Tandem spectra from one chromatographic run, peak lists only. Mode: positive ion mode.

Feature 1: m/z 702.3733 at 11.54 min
535.2667 (100), 534.2626 (98), 702.3637 (77), 581.3091 (41), 536.2723 (37), 533.2565 (30), 700.3458 (25), 461.2350 (17), 184.0724 (17), 539.2645 (14), 591.3121 (13), 557.3470 (13), 699.3925 (12), 593.3177 (12), 503.2467 (11), 682.2634 (11), 625.2990 (11), 433.2656 (10), 699.3446 (10), 681.2563 (10), 699.4580 (9), 360.3185 (8), 684.2478 (8), 374.1960 (8), 579.1735 (8), 289.1866 (8), 666.3804 (8), 582.1934 (8)

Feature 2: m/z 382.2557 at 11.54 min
382.2506 (100), 173.1335 (32), 208.1683 (22), 119.0864 (21), 244.1434 (18), 133.1035 (15), 364.2401 (14), 121.1019 (13), 168.1390 (12), 246.1461 (12), 136.1129 (11), 155.0615 (11), 95.0824 (10), 158.1097 (10), 149.1312 (10), 169.0816 (10), 111.1178 (10), 131.0839 (10), 209.1059 (10), 226.1333 (10), 328.2666 (10), 143.0837 (10), 227.1166 (9), 159.0386 (9), 143.0220 (9), 157.0396 (9), 190.1581 (9), 245.1513 (9)

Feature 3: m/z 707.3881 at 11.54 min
707.3802 (100), 581.3118 (78), 625.2982 (58), 582.3187 (35), 539.2656 (35), 626.3045 (31), 536.2702 (16), 703.3724 (16), 704.3736 (15), 503.2414 (14), 495.2760 (14), 535.2592 (13), 540.2676 (12), 705.3558 (11), 563.2977 (9), 627.3033 (8), 565.2475 (8), 607.2960 (8), 184.0729 (8), 704.4438 (8), 537.3297 (8), 585.2496 (7), 704.2917 (7), 509.2380 (7), 474.3891 (7), 703.3087 (6), 534.2737 (6), 521.2463 (6)

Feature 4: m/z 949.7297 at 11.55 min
486.3565 (100), 487.3592 (32), 488.3579 (11), 374.2305 (5), 947.6122 (5), 481.3854 (5), 946.6053 (4), 485.3584 (3), 489.3823 (3), 458.3156 (3), 945.5956 (3), 511.2952 (3), 360.3170 (3), 949.7158 (2), 520.3109 (2), 517.3574 (2), 947.5708 (2), 169.0402 (2), 220.0716 (2), 191.1033 (2), 671.1725 (2), 139.0692 (2), 566.2338 (2), 775.5009 (2)

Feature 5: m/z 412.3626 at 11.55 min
412.3569 (100), 368.3158 (54), 410.3626 (48), 287.2003 (34), 384.3581 (31), 225.1873 (26), 213.1610 (24), 313.3334 (24), 312.3274 (23), 395.3669 (22), 158.1086 (22), 271.2081 (22), 103.0511 (21), 282.2710 (21), 184.1169 (21), 105.0715 (20), 107.0856 (20), 393.3433 (20), 116.0686 (20), 341.2824 (19), 211.1405 (18), 97.1014 (18), 109.1000 (17), 269.1873 (17), 322.3009 (17), 373.3460 (17), 149.1286 (16), 270.1944 (16)

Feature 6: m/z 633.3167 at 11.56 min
633.3085 (100), 591.2623 (76), 592.2657 (42), 549.2878 (26), 531.2406 (11), 550.2906 (10), 532.2462 (9), 593.2672 (8), 487.2492 (4), 533.2492 (3), 573.2867 (3), 488.2545 (3), 473.2335 (2)

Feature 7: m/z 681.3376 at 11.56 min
681.3292 (100), 594.3204 (44), 595.3210 (17), 479.2445 (13), 579.2917 (9), 552.2722 (9), 621.3041 (7), 593.3177 (6), 590.2906 (6), 535.3044 (6), 677.4853 (5), 551.2657 (5), 480.2457 (5), 679.4382 (4), 650.3083 (4), 580.2899 (4), 589.2805 (4), 547.2347 (4), 679.4875 (4), 553.2751 (4), 448.2545 (4), 481.2574 (4), 678.4343 (3), 596.3204 (3), 491.2160 (3), 649.3077 (3), 137.1340 (3), 622.3126 (3)

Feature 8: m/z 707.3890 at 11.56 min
707.3796 (100), 581.3131 (84), 625.3021 (58), 539.2637 (48), 626.3047 (31), 582.3163 (24), 503.2442 (20), 540.2659 (10), 704.3854 (10), 705.3710 (9), 477.2680 (9), 565.2431 (8), 536.2681 (8), 504.2442 (8), 564.3014 (8), 458.3877 (7), 563.3032 (7), 495.2752 (7), 607.2948 (7), 474.4008 (6), 704.4570 (6), 583.3106 (6), 704.2905 (6), 521.2536 (6), 703.3604 (6), 705.4600 (6), 538.3243 (6), 627.3085 (5)

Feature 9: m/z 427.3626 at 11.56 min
427.3597 (100), 425.2134 (38), 425.3473 (32), 409.3460 (27), 95.0855 (19), 97.1035 (18), 315.2273 (17), 121.1035 (16), 137.0968 (16), 142.0471 (14), 299.2546 (14), 241.1590 (13), 253.1992 (13), 157.1000 (12), 257.2246 (12), 325.2598 (12), 425.2947 (12), 248.2019 (12), 281.1894 (12), 288.2735 (12), 158.1019 (11), 177.1722 (11), 365.1996 (11), 133.1001 (11), 187.1505 (11), 227.1837 (11), 287.6829 (11), 147.0776 (11)

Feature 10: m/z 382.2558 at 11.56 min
382.2508 (100), 119.0848 (15), 173.1322 (15), 244.1554 (14), 145.1038 (12), 153.0498 (11), 174.1338 (11), 346.2761 (10), 202.0607 (9), 366.3295 (9), 226.1350 (9), 328.2662 (9), 262.2137 (8), 246.1466 (8), 329.2641 (8), 379.3250 (8), 151.1493 (8), 208.1712 (8), 380.3481 (7), 365.3225 (7), 155.0613 (7), 209.1063 (6), 136.1106 (6), 118.0415 (6), 125.1320 (6), 157.1018 (6), 315.3156 (6), 160.9983 (6)

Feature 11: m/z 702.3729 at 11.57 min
702.3674 (100), 581.3126 (95), 599.2032 (73), 625.3019 (70), 534.2619 (63), 539.2628 (40), 535.2678 (37), 184.0732 (32), 503.2394 (30), 557.3569 (24), 699.3512 (23), 681.2423 (21), 699.4496 (19), 700.3417 (19), 593.3270 (18), 536.2669 (17), 601.1997 (16), 591.3109 (16), 637.3884 (16), 363.1776 (15), 558.3630 (15), 629.3069 (14), 289.1864 (13), 602.2088 (13), 521.2457 (13), 682.2311 (13), 641.2105 (12), 533.2578 (12)

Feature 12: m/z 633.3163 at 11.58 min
591.2626 (100), 633.3079 (93), 592.2640 (43), 549.2863 (41), 531.2400 (15), 532.2452 (12), 550.2889 (12), 593.2650 (10), 487.2508 (5), 573.2853 (4), 488.2528 (3), 533.2482 (3), 574.2900 (3), 559.2334 (2), 473.2331 (2)

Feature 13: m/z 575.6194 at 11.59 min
557.5986 (100), 573.4150 (46), 575.6139 (41), 109.1014 (36), 558.6002 (34), 165.1634 (26), 291.3047 (21), 123.1163 (21), 572.3871 (20), 305.3228 (20), 125.1327 (18), 95.0860 (17), 179.1814 (16), 195.2094 (16), 111.1158 (15), 195.0659 (13), 151.1496 (13), 124.1137 (13), 139.1464 (12), 97.1022 (12), 137.1329 (11), 223.0554 (11), 153.1636 (11), 207.2102 (11), 503.2637 (11), 133.1008 (10), 193.1955 (10), 127.1466 (10)

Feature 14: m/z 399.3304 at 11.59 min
399.3250 (100), 381.3164 (19), 173.0940 (8), 382.3228 (8), 149.1323 (8), 109.1007 (7), 137.0594 (7), 157.1010 (7), 301.2137 (7), 371.3280 (7), 105.0681 (6), 229.1607 (6), 147.0826 (6), 340.3049 (6), 247.2377 (6), 159.0847 (5), 207.2098 (5), 269.1979 (5), 383.3778 (5), 397.3405 (5), 371.2968 (5), 111.1213 (5), 131.0848 (5), 396.3300 (5), 208.2159 (5), 107.0460 (5), 171.1182 (5), 142.0565 (5)

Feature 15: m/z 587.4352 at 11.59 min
585.4125 (100), 313.2386 (38), 279.1942 (29), 469.3305 (26), 331.1858 (17), 585.2501 (16), 163.1478 (15), 281.2111 (15), 552.4315 (15), 275.1976 (14), 518.2569 (13), 95.0851 (13), 335.2168 (13), 171.1150 (11), 122.0927 (10), 471.3066 (10), 585.3192 (10), 152.0418 (10), 314.2414 (10), 551.4341 (10), 461.2447 (10), 505.3868 (10), 403.2421 (9), 487.3511 (9), 563.2982 (9), 416.2862 (9), 584.3291 (9), 584.5621 (9)

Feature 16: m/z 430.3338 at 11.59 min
427.3513 (100), 428.3487 (72), 203.0930 (61), 428.3141 (59), 390.2909 (47), 123.1152 (41), 409.2316 (38), 427.2890 (37), 161.1318 (34), 105.0743 (34), 175.0610 (32), 413.4316 (32), 161.0883 (30), 111.1129 (29), 428.2876 (28), 152.0356 (27), 218.1120 (27), 181.1304 (27), 149.1319 (25), 307.2575 (25), 147.1129 (24), 201.1565 (24)

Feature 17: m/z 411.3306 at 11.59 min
312.3289 (100), 368.3129 (87), 211.1471 (67), 116.0708 (46), 409.3467 (44), 287.1972 (42), 369.3187 (38), 394.3578 (38), 133.1033 (37), 350.3201 (37), 321.3082 (36), 301.2115 (35), 169.0995 (33), 199.1452 (33), 391.3565 (31), 121.0981 (30), 197.1324 (30), 341.2180 (29), 408.3497 (27), 213.1586 (26), 153.1547 (25), 313.3322 (24), 319.3043 (24), 153.0661 (24), 393.3490 (24), 285.1750 (23), 322.3063 (22), 181.0732 (22)

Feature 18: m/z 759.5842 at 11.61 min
759.5732 (100), 647.4468 (22), 648.4538 (8), 535.3217 (6), 757.4995 (5), 323.1146 (4), 305.1018 (4), 293.1709 (4), 423.1992 (4), 756.4830 (4), 644.4167 (3), 649.4602 (3), 700.4707 (3), 563.2865 (3), 235.0974 (3), 500.3891 (3), 536.3252 (3), 259.0974 (3), 281.0964 (3), 697.4722 (2), 509.2909 (2), 562.7645 (2), 365.1971 (2), 621.4230 (2), 316.1526 (2), 703.4421 (2), 741.5311 (2), 184.0715 (2)

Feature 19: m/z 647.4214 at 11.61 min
647.4124 (100), 235.1319 (26), 550.2567 (22), 645.4601 (14), 263.1264 (14), 632.6293 (13), 587.3888 (12), 264.2690 (11), 515.2444 (10), 281.1344 (9), 475.2715 (9), 645.4216 (8), 264.1328 (8), 131.0869 (7), 145.1024 (6), 633.6277 (6), 645.5980 (6), 135.1182 (6), 133.0995 (5), 236.1365 (5), 607.3864 (5), 551.2637 (5), 563.2742 (5), 604.4577 (5), 535.2788 (5), 237.1393 (5), 475.2029 (5), 274.1831 (5)

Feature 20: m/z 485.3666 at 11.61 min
485.3607 (100), 341.2103 (3), 213.0674 (3), 195.0713 (3), 150.0935 (3), 180.9562 (2), 483.3575 (2), 303.0309 (2), 301.1804 (2), 137.1361 (2), 483.2748 (2), 374.2195 (2), 222.1176 (2), 408.8933 (2), 411.1848 (2), 483.4555 (2), 466.4333 (2), 139.0741 (2), 469.3647 (2), 343.2308 (2), 444.3254 (2), 470.4330 (2), 227.0944 (2), 112.0797 (1), 187.0352 (1), 203.1800 (1)

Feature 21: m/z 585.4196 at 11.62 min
585.4120 (100), 331.1856 (25), 583.2504 (13), 281.2135 (10), 583.4182 (10), 582.4274 (9), 325.2159 (8), 471.3071 (7), 326.2301 (7), 313.2437 (7), 332.1915 (7), 517.2570 (6), 349.2016 (6), 181.0793 (6), 279.1928 (6), 486.3163 (5), 294.2159 (5), 234.1484 (5), 235.2086 (5), 184.0594 (5), 370.2627 (5), 122.0963 (5), 175.1473 (4), 557.3547 (4), 553.3700 (4), 314.1910 (4), 280.1910 (4), 274.1798 (4)

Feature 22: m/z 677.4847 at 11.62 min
677.4784 (100), 375.2522 (16), 279.0883 (12), 658.6568 (12), 675.4579 (12), 675.2316 (10), 674.4540 (9), 663.3275 (9), 222.1518 (9), 264.2676 (9), 565.2897 (8), 397.2372 (8), 201.1596 (7), 617.4029 (7), 675.3332 (7), 221.0777 (7), 674.2528 (7), 219.0679 (7), 220.0712 (7), 345.2510 (7), 246.1534 (6), 236.0949 (6), 347.2028 (6), 362.2291 (6), 282.2770 (6), 167.1097 (6), 237.0721 (6), 398.2324 (6)

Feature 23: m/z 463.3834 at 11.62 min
463.3783 (100), 461.2338 (61), 445.3686 (49), 139.0746 (23), 439.3136 (22), 446.3720 (20), 421.3108 (16), 105.0695 (13), 461.3227 (13), 163.0740 (13), 125.0575 (11), 460.3826 (11), 185.0428 (10), 433.2411 (10), 422.3048 (9), 244.0953 (9), 147.0320 (9), 161.0940 (9), 109.1015 (9), 187.1127 (9), 401.3678 (9), 195.2102 (8), 366.3668 (8), 109.0606 (8), 127.0741 (8), 231.1379 (8), 372.6592 (8), 417.3645 (7)

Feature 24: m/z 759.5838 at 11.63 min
759.5734 (100), 647.4461 (14), 757.4980 (8), 648.4530 (7), 500.3955 (7), 535.3214 (5), 277.1045 (4), 423.2063 (3), 700.4819 (3), 757.4053 (3), 305.1107 (3), 293.1709 (3), 217.1565 (2), 482.3827 (2), 281.1068 (2), 681.4314 (2), 701.4775 (2), 756.5650 (2), 757.7426 (2), 536.3265 (2), 756.7307 (2), 316.1573 (2), 122.0956 (2), 241.0997 (2), 643.4146 (2), 755.5770 (2), 649.4454 (2), 236.1505 (2)

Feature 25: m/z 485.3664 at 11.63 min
485.3615 (100), 483.3629 (6), 385.3509 (5), 446.3309 (5), 143.0872 (3), 482.3670 (3), 181.0849 (3), 469.3326 (2), 311.2936 (2), 149.0531 (2), 451.3548 (2), 483.2513 (2), 441.3145 (2), 482.2688 (2)

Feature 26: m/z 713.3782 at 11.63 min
713.3696 (100), 535.2693 (38), 536.2704 (12), 710.6263 (9), 710.7502 (7), 711.7580 (5), 711.4608 (4), 711.6248 (4), 711.3398 (4), 694.2865 (4), 711.5007 (4), 708.7320 (3), 685.3713 (3), 686.3823 (3), 594.2324 (3), 531.2300 (3), 435.2571 (3), 595.2247 (3), 448.2182 (3), 458.3847 (3), 695.2963 (3), 423.1558 (3), 537.2766 (2), 566.1672 (2), 710.3629 (2), 192.1824 (2), 446.3743 (2), 535.3331 (2)

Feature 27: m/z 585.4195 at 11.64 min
585.4120 (100), 331.1862 (32), 471.3060 (21), 583.4042 (20), 275.2001 (17), 293.2102 (13), 156.0640 (10), 426.3203 (10), 567.4000 (10), 472.3023 (9), 469.3237 (9), 280.1993 (9), 266.2784 (9), 487.3597 (8), 258.1330 (8), 135.1195 (8), 403.2409 (8), 370.2576 (7), 327.2245 (7), 510.3783 (7), 185.0593 (7), 482.3691 (7), 332.1826 (7), 121.1034 (7), 217.1545 (6), 427.3102 (6), 569.4362 (6), 175.1133 (6)

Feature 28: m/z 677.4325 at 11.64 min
677.4239 (100), 617.4039 (12), 279.0844 (11), 195.1024 (10), 235.0989 (9), 618.4099 (9), 239.0927 (8), 189.0916 (7), 675.4665 (7), 261.0764 (7), 675.5396 (7), 207.0998 (7), 222.1475 (7), 505.2789 (7), 619.4234 (6), 506.2811 (6), 233.0817 (6), 674.4608 (5), 262.0762 (5), 325.2525 (5), 477.3327 (5), 445.2799 (5), 503.2594 (5), 187.0740 (4), 388.2336 (4), 221.0777 (4), 237.0769 (4), 675.3240 (4)

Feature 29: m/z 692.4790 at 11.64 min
692.4688 (100), 632.4456 (43), 689.2540 (26), 690.2604 (18), 520.3248 (17), 689.5166 (17), 647.1976 (16), 678.2894 (15), 679.2966 (15), 284.1511 (14), 514.2154 (14), 689.4211 (14), 478.2718 (13), 190.0955 (12), 211.0577 (12), 485.2354 (12), 690.4998 (12), 133.1024 (12), 182.0837 (12), 690.3920 (12), 618.2640 (11), 646.2745 (11), 689.3625 (11), 535.2687 (11), 580.3423 (11), 379.0949 (10), 610.4600 (10), 161.0916 (10)

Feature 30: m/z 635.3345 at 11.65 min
635.3262 (100), 593.2791 (63), 533.2574 (36), 594.2811 (30), 575.3035 (24), 534.2600 (18), 576.3055 (11), 595.2828 (7), 461.2323 (4), 460.2258 (4), 592.2670 (3), 505.2250 (3), 577.3087 (2), 459.2184 (2), 535.2596 (2), 565.2803 (2), 473.2336 (2), 549.2859 (2), 447.2164 (2), 492.2504 (1), 633.4712 (1), 462.2378 (1), 596.2876 (1)

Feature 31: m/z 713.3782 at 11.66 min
713.3683 (100), 535.2721 (39), 536.2787 (14), 710.6239 (10), 711.7510 (8), 711.4701 (7), 710.7559 (7), 711.5907 (7), 694.2841 (6), 711.3369 (6), 711.6237 (6), 710.4203 (6), 474.4235 (5), 709.7394 (5), 506.2155 (5), 686.3709 (5), 139.0869 (4), 133.0874 (4), 537.2756 (4), 388.2257 (4), 609.2766 (4), 695.2884 (3), 474.3637 (3), 396.7756 (3), 458.2697 (3), 566.2884 (3), 239.1709 (3), 460.3964 (3)

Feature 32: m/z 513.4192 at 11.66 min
511.3610 (100), 247.1282 (13), 510.2851 (13), 170.9720 (12), 123.1231 (12), 168.1132 (12), 121.0990 (11), 118.1236 (11), 353.2546 (11), 136.0741 (10), 328.1858 (10), 173.1310 (8), 511.3010 (8), 493.3843 (7), 159.1133 (7), 446.3254 (7)

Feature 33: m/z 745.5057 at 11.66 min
745.4967 (100), 685.4775 (32), 742.7209 (30), 379.2227 (15), 491.3449 (12), 743.7230 (11), 260.1267 (9), 687.4821 (9), 529.3633 (9), 741.7283 (8), 743.4961 (8), 551.3763 (7), 337.1720 (7), 686.5189 (7), 741.4570 (7), 535.2543 (6), 743.3995 (6), 300.1646 (6), 742.5959 (6), 574.3535 (6), 743.3414 (6), 519.2316 (6), 686.4736 (6), 381.2082 (6), 147.1206 (6), 380.2136 (6), 396.1777 (6), 743.6406 (5)

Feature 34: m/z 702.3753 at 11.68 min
534.2640 (100), 535.2696 (80), 702.3661 (55), 536.2722 (26), 461.2329 (15), 462.2384 (8), 447.2166 (6), 537.2751 (4)

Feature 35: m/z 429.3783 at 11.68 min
429.3723 (100), 411.3642 (33), 175.1162 (21), 426.3642 (18), 412.3611 (15), 144.0694 (13), 427.3046 (13), 127.0608 (12), 217.1573 (11), 393.3463 (10), 427.3588 (10), 189.1232 (10), 309.2493 (9), 287.2779 (8), 295.2424 (8), 229.1558 (8), 191.1828 (8), 147.1194 (8), 383.3661 (8), 91.0542 (7), 202.1312 (7), 146.0732 (7), 243.1778 (7), 149.0994 (7), 161.1360 (7), 161.0991 (7), 185.1332 (7), 137.1306 (7)

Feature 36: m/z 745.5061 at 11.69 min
745.4974 (100), 742.7259 (70), 743.7279 (32), 685.4720 (29), 379.2213 (25), 741.7068 (19), 491.3493 (17), 663.4952 (15), 743.3425 (13), 295.1615 (11), 539.2331 (10), 236.0714 (9), 687.4950 (9), 380.2326 (9), 552.3818 (9), 743.4832 (9), 565.2422 (8), 611.1541 (8), 625.4465 (8), 205.1252 (7), 206.0491 (7), 566.2525 (7), 108.0835 (7), 566.4035 (7), 686.4831 (7), 505.2509 (7), 743.5250 (7), 133.1000 (7)

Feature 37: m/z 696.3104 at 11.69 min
534.2601 (100), 580.3014 (60), 503.2487 (55), 678.2946 (49), 581.3074 (47), 563.2995 (45), 535.2689 (41), 693.4645 (36), 504.2485 (36), 565.2509 (35), 618.2715 (29), 582.3109 (28), 538.2646 (28), 589.2725 (28), 465.2251 (28), 567.2435 (26), 694.4672 (25), 461.2279 (24), 635.2803 (23), 521.2583 (23), 549.2369 (23), 565.3114 (22), 485.2350 (22), 518.2102 (21), 577.2188 (21), 175.1474 (20), 466.2316 (20), 693.7304 (20)

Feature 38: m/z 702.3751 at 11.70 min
534.2644 (100), 535.2709 (83), 702.3674 (44), 536.2728 (23), 461.2354 (17), 462.2391 (7), 447.2184 (6), 537.2748 (4), 519.2374 (3), 448.2218 (3)

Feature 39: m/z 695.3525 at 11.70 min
695.3441 (100), 580.3035 (18), 581.3079 (15), 565.2438 (11), 563.2990 (11), 677.3353 (10), 503.2432 (8), 635.2822 (8), 504.2517 (8), 521.2526 (7), 589.2778 (5), 678.3239 (5), 593.2455 (5), 466.2300 (5), 539.2712 (5), 564.3004 (5), 693.4838 (5), 550.2490 (5), 679.2994 (5), 565.3083 (5), 549.2498 (4), 566.2485 (4), 607.2946 (4), 477.2534 (4), 609.2967 (4), 523.2739 (4), 692.4611 (4), 505.2593 (4)

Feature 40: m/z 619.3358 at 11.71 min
619.3302 (100), 577.2823 (55), 535.2691 (32), 617.4046 (32), 578.2853 (27), 617.4459 (16), 122.0944 (12), 591.3417 (12), 590.2834 (11), 505.2768 (10), 616.4031 (10), 163.1124 (10), 417.3222 (10), 533.2408 (10), 536.2741 (10), 617.5846 (9), 549.2856 (8), 72.0491 (8), 342.1044 (8), 239.2450 (8), 174.1175 (7), 118.1203 (7), 477.2523 (7), 602.4667 (7), 592.3426 (6), 534.2568 (6), 159.1187 (6), 591.2905 (6)

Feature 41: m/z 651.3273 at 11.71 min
651.3184 (100), 550.2574 (41), 609.2749 (21), 592.3052 (18), 551.2587 (12), 591.2639 (12), 649.3400 (10), 610.2754 (10), 593.3116 (9), 463.2139 (8), 477.2284 (8), 264.2665 (6), 632.6340 (6), 478.2280 (6), 549.2480 (6), 375.2481 (6), 504.2438 (5), 536.2399 (5), 565.2861 (5), 531.2358 (4), 552.2613 (4), 521.2201 (4), 476.2199 (4), 578.2895 (4), 533.2562 (4), 649.4521 (4), 521.2617 (3), 566.2822 (3)

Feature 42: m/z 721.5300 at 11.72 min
721.5217 (100), 719.4692 (12), 719.3130 (6), 718.5522 (6), 169.1024 (5), 701.3925 (5), 483.2104 (5), 663.4951 (5), 718.4413 (5), 718.6248 (5), 483.2385 (5), 659.4514 (4), 440.1001 (4), 535.2587 (4), 294.1381 (4), 717.5803 (4), 128.1070 (4), 337.2588 (4), 419.2176 (4), 491.3419 (4), 718.5095 (3), 275.1464 (3), 296.1830 (3), 231.1084 (3), 303.1238 (3), 659.4045 (3), 701.5431 (3), 383.2254 (3)

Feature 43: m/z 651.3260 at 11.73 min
651.3186 (100), 550.2570 (40), 609.2714 (23), 592.3041 (15), 551.2617 (15), 477.2268 (9), 649.3352 (9), 549.2522 (7), 610.2731 (7), 264.2673 (5), 593.3060 (5), 463.2142 (5), 478.2363 (4), 476.2200 (4), 536.2363 (3), 375.2505 (3), 552.2607 (3), 578.2882 (3), 503.2447 (3), 633.6390 (3), 594.3008 (3), 505.2517 (2), 591.2621 (2), 533.2545 (2), 435.2216 (2), 486.3536 (2), 563.2609 (2), 575.2964 (2)

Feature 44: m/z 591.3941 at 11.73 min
591.3876 (100), 589.4430 (49), 479.2634 (12), 419.2314 (5), 193.0529 (5), 480.2586 (5), 211.0625 (4), 531.3616 (4), 480.3099 (4), 165.0567 (4), 367.1278 (4), 589.2907 (3), 189.1317 (3), 229.0686 (3), 423.1978 (3), 369.1502 (3), 399.2657 (3), 333.1976 (3), 191.9703 (3), 311.3050 (3), 421.2397 (3), 180.0641 (3), 177.0876 (2), 279.0891 (2), 338.2419 (2), 535.3285 (2), 547.2639 (2), 588.4288 (2)

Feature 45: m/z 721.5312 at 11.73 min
721.5238 (100), 719.4713 (12), 719.5748 (7), 718.6206 (5), 719.2415 (5), 659.4457 (4), 717.5624 (3), 511.3541 (3), 193.1405 (3), 249.1899 (3), 719.3687 (3), 189.1645 (3), 259.0812 (3), 216.1009 (3), 189.0900 (3), 293.1500 (3), 206.1174 (3), 663.3030 (2), 718.6739 (2), 535.2674 (2), 578.5353 (2), 146.1227 (2), 607.3529 (2), 705.3427 (2), 717.4059 (2)

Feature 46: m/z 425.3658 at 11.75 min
425.3602 (100), 98.0611 (14), 126.0546 (10), 168.1021 (9), 144.0640 (5), 139.0853 (4), 186.1129 (3), 175.1130 (3), 137.0546 (3), 127.0552 (3), 142.0492 (3), 99.0595 (3), 240.2434 (3), 128.0651 (2), 364.2922 (2), 262.1562 (2), 423.2043 (2), 204.0752 (2), 204.1491 (2), 141.8407 (2), 97.1027 (2), 416.1801 (2), 110.0565 (2), 114.0585 (2), 147.1168 (2), 363.2803 (2), 169.1061 (1), 163.1424 (1)

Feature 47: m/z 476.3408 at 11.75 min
476.3340 (100), 156.0645 (15), 124.0411 (13), 96.0433 (9), 128.0701 (8), 474.3535 (7), 473.3402 (6), 142.0816 (5), 129.0728 (5), 190.0807 (5), 163.1526 (4), 231.1740 (4), 227.2238 (3), 461.3941 (3), 124.0780 (3), 137.1360 (3), 125.0512 (3), 189.0885 (3), 374.2660 (3), 162.0820 (2), 178.0498 (2), 474.4250 (2), 437.2817 (2)

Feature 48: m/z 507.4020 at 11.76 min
505.2613 (100), 114.0546 (91), 308.2007 (83), 505.3500 (61), 392.3244 (52), 420.3251 (50), 336.2738 (46), 493.4247 (44), 309.2038 (40), 126.0508 (39), 222.1068 (38), 168.1463 (32), 423.3319 (32), 505.2011 (31), 165.0514 (29), 330.2492 (29), 448.3184 (29), 450.3556 (26), 504.3600 (26), 337.2599 (26), 396.2860 (25), 227.1935 (24), 237.1210 (24), 412.3413 (24), 488.4061 (24), 504.2666 (24), 168.0791 (23), 194.0967 (22)

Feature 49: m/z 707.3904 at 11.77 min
581.3130 (100), 539.2655 (48), 582.3160 (38), 625.3018 (28), 503.2458 (19), 540.2672 (18), 583.3169 (12), 626.3058 (11), 565.2426 (8), 563.3010 (7), 521.2549 (6), 537.3233 (6), 607.2906 (5), 504.2466 (5), 541.2706 (4), 495.2741 (4), 477.2643 (4), 564.3051 (3), 566.2455 (3), 538.2565 (3), 538.3214 (3), 466.2371 (2), 496.2769 (2), 627.3071 (2), 583.2502 (2), 608.2963 (2)

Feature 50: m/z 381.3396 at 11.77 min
381.3344 (100), 208.1707 (7), 158.1041 (7), 209.1102 (6), 149.1328 (6), 107.0863 (6), 328.2668 (6), 139.1143 (6), 378.3759 (6), 155.0633 (5), 227.1140 (5), 379.3718 (5), 190.1583 (4), 244.1427 (4), 308.3000 (4), 364.2459 (4), 245.1471 (4), 283.1198 (4), 210.1169 (4), 122.1033 (4), 191.1404 (4), 254.2029 (4), 121.0736 (3), 237.1618 (3), 121.1026 (3), 173.1318 (3), 119.0898 (3), 365.3296 (3)

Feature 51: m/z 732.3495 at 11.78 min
564.2361 (100), 491.2059 (54), 565.2408 (52), 730.7244 (15), 566.2436 (15), 492.2101 (15), 732.3524 (11), 536.2606 (9), 493.1976 (9), 503.2368 (7), 729.5280 (7), 181.0472 (6), 504.2426 (6), 447.2533 (6), 477.2237 (6), 474.2458 (5), 729.4644 (5), 535.2732 (5), 730.3729 (5), 253.0715 (5), 518.2671 (5), 169.1020 (5), 729.6362 (5), 730.5906 (5), 473.2281 (5), 502.2349 (4), 385.2411 (4), 729.3705 (4)

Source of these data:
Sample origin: Cyanobacteria
MS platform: maXis
Preparation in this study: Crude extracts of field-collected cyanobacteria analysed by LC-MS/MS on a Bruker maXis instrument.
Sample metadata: material: field-collected marine cyanobacteria crude extract; method: maXis LC-MS/MS
Dataset: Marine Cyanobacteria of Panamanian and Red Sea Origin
